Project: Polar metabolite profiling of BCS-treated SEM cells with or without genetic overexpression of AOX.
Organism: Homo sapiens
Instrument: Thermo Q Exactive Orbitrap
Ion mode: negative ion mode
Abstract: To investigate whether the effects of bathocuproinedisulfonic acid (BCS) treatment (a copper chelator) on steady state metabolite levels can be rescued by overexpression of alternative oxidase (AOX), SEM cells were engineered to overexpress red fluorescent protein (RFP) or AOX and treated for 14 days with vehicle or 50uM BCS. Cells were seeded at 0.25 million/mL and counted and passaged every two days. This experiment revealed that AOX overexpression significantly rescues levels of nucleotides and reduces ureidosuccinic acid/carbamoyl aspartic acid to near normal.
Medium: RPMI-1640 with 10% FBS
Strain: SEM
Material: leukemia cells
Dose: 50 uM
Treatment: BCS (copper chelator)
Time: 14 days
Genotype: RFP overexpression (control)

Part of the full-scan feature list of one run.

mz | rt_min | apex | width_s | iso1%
166.054 | 0.10 | 4.6e5 | 7 | -
75.009 | 0.34 | 1.2e6 | 24 | -
166.054 | 0.50 | 4.6e5 | 31 | -
80.965 | 0.69 | 3.4e5 | 21 | -
93.019 | 0.88 | 7.3e4 | 48 | -
194.906 | 0.91 | 4.9e5 | 73 | -
272.883 | 0.93 | 1.6e5 | 63 | -
195.906 | 0.93 | 7.3e4 | 74 | -
166.054 | 0.98 | 4.4e5 | 9 | -
75.009 | 1.18 | 1.1e6 | 21 | -
166.054 | 1.18 | 4.7e5 | 9 | -
93.019 | 1.26 | 6.8e4 | 23 | -
166.054 | 1.42 | 4.7e5 | 16 | -
93.019 | 1.60 | 6.7e4 | 22 | -
867.522 | 1.68 | 2.0e5 | 6 | 40
821.536 | 1.68 | 8.3e4 | 8 | -
328.149 | 1.68 | 6.0e4 | 5 | -
647.249 | 1.70 | 8.8e4 | 6 | -
747.521 | 1.70 | 7.4e5 | 7 | -
775.556 | 1.70 | 4.1e5 | 6 | -
865.509 | 1.70 | 2.8e5 | 8 | 53
465.304 | 1.70 | 2.6e5 | 6 | 28
534.301 | 1.70 | 2.6e5 | 7 | -
819.522 | 1.70 | 1.6e5 | 8 | 51
773.539 | 1.70 | 1.5e5 | 8 | -
619.218 | 1.70 | 1.2e5 | 6 | 29
769.508 | 1.70 | 1.1e5 | 6 | -
581.372 | 1.70 | 7.7e4 | 6 | 32
843.524 | 1.70 | 7.6e4 | 6 | -
648.253 | 1.70 | 6.7e4 | 3 | -
506.270 | 1.70 | 6.0e4 | 3 | -
484.305 | 1.72 | 1.1e6 | 6 | 27
883.540 | 1.73 | 1.2e6 | 7 | 52
810.533 | 1.73 | 9.4e5 | 7 | 53
786.534 | 1.73 | 8.8e5 | 7 | 44
836.551 | 1.73 | 8.4e5 | 9 | 54
834.533 | 1.73 | 7.8e5 | 9 | 59
838.567 | 1.73 | 7.5e5 | 7 | 46
812.547 | 1.73 | 4.2e5 | 6 | -
98.398 | 1.73 | 4.2e5 | 7 | -
857.525 | 1.73 | 2.9e5 | 6 | -
98.509 | 1.73 | 2.3e5 | 7 | -
774.536 | 1.73 | 2.2e5 | 7 | -
473.282 | 1.73 | 2.0e5 | 7 | -
456.275 | 1.73 | 1.6e5 | 4 | 25
98.396 | 1.73 | 1.4e5 | 4 | -
353.217 | 1.73 | 9.7e4 | 4 | -
273.127 | 1.73 | 8.7e4 | 6 | -
626.273 | 1.75 | 4.9e5 | 6 | -
393.769 | 1.75 | 4.4e5 | 6 | 53
463.264 | 1.75 | 8.9e4 | 4 | -
760.519 | 1.75 | 8.0e5 | 7 | 44
434.309 | 1.75 | 5.3e5 | 6 | 26
861.557 | 1.75 | 3.9e5 | 6 | 54
863.572 | 1.75 | 3.5e5 | 7 | 50
87.619 | 1.75 | 2.3e5 | 6 | -
777.566 | 1.75 | 1.3e5 | 6 | -
668.284 | 1.75 | 8.4e4 | 4 | -
312.291 | 1.77 | 1.2e6 | 7 | 21
282.280 | 1.77 | 3.5e5 | 6 | -
735.175 | 1.77 | 1.2e6 | 7 | 35
750.550 | 1.77 | 1.2e6 | 13 | 49
742.542 | 1.77 | 9.7e5 | 10 | 57
749.194 | 1.77 | 9.1e5 | 7 | -
183.011 | 1.77 | 8.8e5 | 9 | -
748.533 | 1.77 | 8.5e5 | 10 | 51
721.160 | 1.77 | 7.8e5 | 9 | 30
298.943 | 1.77 | 7.5e5 | 6 | -
438.991 | 1.77 | 5.1e5 | 9 | -
328.286 | 1.77 | 4.5e5 | 4 | -
323.169 | 1.77 | 4.1e5 | 7 | -
265.148 | 1.77 | 3.2e5 | 10 | -
738.511 | 1.77 | 3.1e5 | 9 | -
410.001 | 1.77 | 1.9e5 | 5 | -
394.007 | 1.79 | 4.0e5 | 6 | -
269.248 | 1.79 | 3.3e5 | 9 | -
341.179 | 1.79 | 1.7e5 | 12 | -
325.152 | 1.79 | 1.4e5 | 9 | -
764.529 | 1.80 | 1.2e6 | 7 | 45
94.114 | 1.80 | 6.4e5 | 6 | -
744.557 | 1.80 | 6.0e5 | 37 | -
309.153 | 1.80 | 6.0e5 | 6 | -
257.989 | 1.80 | 5.4e5 | 8 | -
716.527 | 1.80 | 3.8e5 | 19 | -
337.012 | 1.80 | 3.5e5 | 9 | -
341.060 | 1.80 | 2.8e5 | 9 | -
506.978 | 1.80 | 2.6e5 | 9 | -
339.164 | 1.80 | 2.4e5 | 5 | -
416.947 | 1.80 | 2.4e5 | 5 | -
108.003 | 1.80 | 2.3e5 | 7 | -
325.148 | 1.80 | 2.2e5 | 9 | -
276.987 | 1.82 | 1.3e6 | 9 | -
275.979 | 1.82 | 1.0e6 | 9 | -
447.135 | 1.82 | 9.5e5 | 6 | -
426.988 | 1.82 | 7.1e5 | 4 | -
281.249 | 1.82 | 6.7e5 | 11 | -
295.137 | 1.82 | 3.5e5 | 7 | -
485.991 | 1.82 | 2.5e5 | 12 | -
486.940 | 1.82 | 1.8e5 | 9 | -
275.013 | 1.82 | 1.5e5 | 7 | -
